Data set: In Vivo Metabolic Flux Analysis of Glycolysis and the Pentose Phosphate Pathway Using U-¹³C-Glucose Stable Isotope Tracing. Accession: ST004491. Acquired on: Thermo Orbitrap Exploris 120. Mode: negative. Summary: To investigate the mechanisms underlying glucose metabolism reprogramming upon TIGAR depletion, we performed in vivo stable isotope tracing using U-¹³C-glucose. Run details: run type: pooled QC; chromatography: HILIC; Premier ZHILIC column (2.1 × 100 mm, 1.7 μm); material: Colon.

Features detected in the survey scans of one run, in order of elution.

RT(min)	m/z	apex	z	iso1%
0.43	258.241	1.6e5	-	-
0.43	151.040	1.5e5	-	-
0.44	365.269	2.0e5	-	-
0.44	233.155	1.8e5	-	-
0.44	207.139	1.7e5	-	-
0.44	281.204	1.0e5	-	-
0.44	277.181	3.2e5	-	-
0.44	211.170	3.1e5	-	-
0.44	201.025	1.6e5	-	-
0.45	335.223	2.7e5	-	-
0.45	255.196	2.6e5	-	-
0.45	229.181	2.2e5	-	-
0.45	161.022	2.1e5	-	-
0.45	309.207	2.0e5	-	-
0.45	291.197	1.6e5	-	-
0.45	378.232	1.6e5	-	-
0.45	239.067	1.2e5	-	-
0.46	277.144	3.4e5	-	-
0.46	359.223	2.0e5	-	-
0.46	174.056	1.6e5	-	-
0.46	253.181	1.4e5	-	-
0.46	179.108	1.4e5	-	-
0.46	323.186	1.2e5	-	-
0.46	327.290	6.8e4	-	-
0.46	214.099	4.2e5	-	-
0.46	187.088	3.4e5	-	-
0.46	183.005	2.8e5	-	-
0.46	160.935	1.2e5	-	-
0.46	217.960	7.4e4	-	-
0.47	321.044	3.8e5	-	-
0.47	235.138	2.9e5	-	-
0.47	328.213	1.8e5	1	27
0.47	261.186	1.7e5	-	-
0.47	194.082	1.3e5	-	-
0.47	251.165	8.9e4	-	-
0.47	381.241	6.0e4	-	-
0.48	201.023	2.3e5	-	-
0.48	214.145	2.0e5	-	-
0.48	230.997	1.9e5	-	-
0.48	246.117	1.5e5	-	-
0.48	245.013	1.2e5	-	-
0.48	211.056	1.1e5	-	-
0.48	271.111	9.4e4	-	-
0.48	186.114	7.5e4	-	-
0.48	181.160	5.2e4	-	-
0.49	183.139	2.2e5	-	-
0.49	272.096	2.1e5	-	-
0.49	226.007	2.0e5	-	-
0.49	227.005	1.1e5	-	-
0.49	301.005	1.1e5	-	-
0.49	385.975	7.3e4	-	-
0.49	261.128	7.1e4	-	-
0.49	277.123	2.3e5	-	-
0.49	260.144	2.1e5	-	-
0.49	265.181	2.1e5	1	28
0.49	234.117	1.9e5	-	-
0.49	319.133	1.4e5	-	-
0.49	220.147	1.1e5	-	-
0.49	271.940	6.8e4	-	-
0.49	343.249	4.6e4	-	-
0.49	219.175	4.5e4	-	-
0.50	227.165	2.1e5	-	-
0.50	193.123	2.0e5	-	-
0.50	379.249	1.5e5	1	24
0.50	305.176	1.5e5	-	-
0.50	387.102	1.1e5	-	-
0.50	311.186	8.9e4	-	-
0.50	344.243	7.4e4	-	-
0.50	155.083	4.2e4	-	-
0.51	153.019	3.6e5	-	-
0.51	169.123	3.2e5	-	-
0.51	368.105	2.7e5	-	-
0.51	167.020	2.5e5	-	-
0.51	395.124	2.0e5	-	-
0.51	255.052	1.6e5	-	-
0.51	370.102	1.1e5	-	-
0.51	172.044	9.5e4	-	-
0.51	284.223	9.5e4	-	-
0.51	237.126	8.2e4	-	-
0.51	292.122	7.1e4	-	-
0.51	169.098	6.8e4	-	-
0.51	328.104	6.5e4	-	-
0.51	336.226	5.7e4	-	-
0.51	164.072	5.6e4	-	-
0.51	272.161	5.5e4	-	-
0.51	342.265	5.3e4	-	-
0.51	345.265	4.9e4	-	-
0.51	299.223	4.5e4	-	-
0.51	327.115	4.4e4	-	-
0.51	179.071	4.2e4	-	-
0.51	291.138	3.3e5	-	-
0.51	237.150	2.0e5	1	17
0.51	244.137	8.9e4	-	-
0.51	216.070	7.0e4	-	-
0.51	226.189	5.4e4	-	-
0.51	257.139	4.1e4	-	-
0.52	203.002	4.0e5	-	-
0.52	247.112	1.7e5	-	-
0.52	262.112	9.6e4	-	-
0.52	289.122	7.7e4	-	-
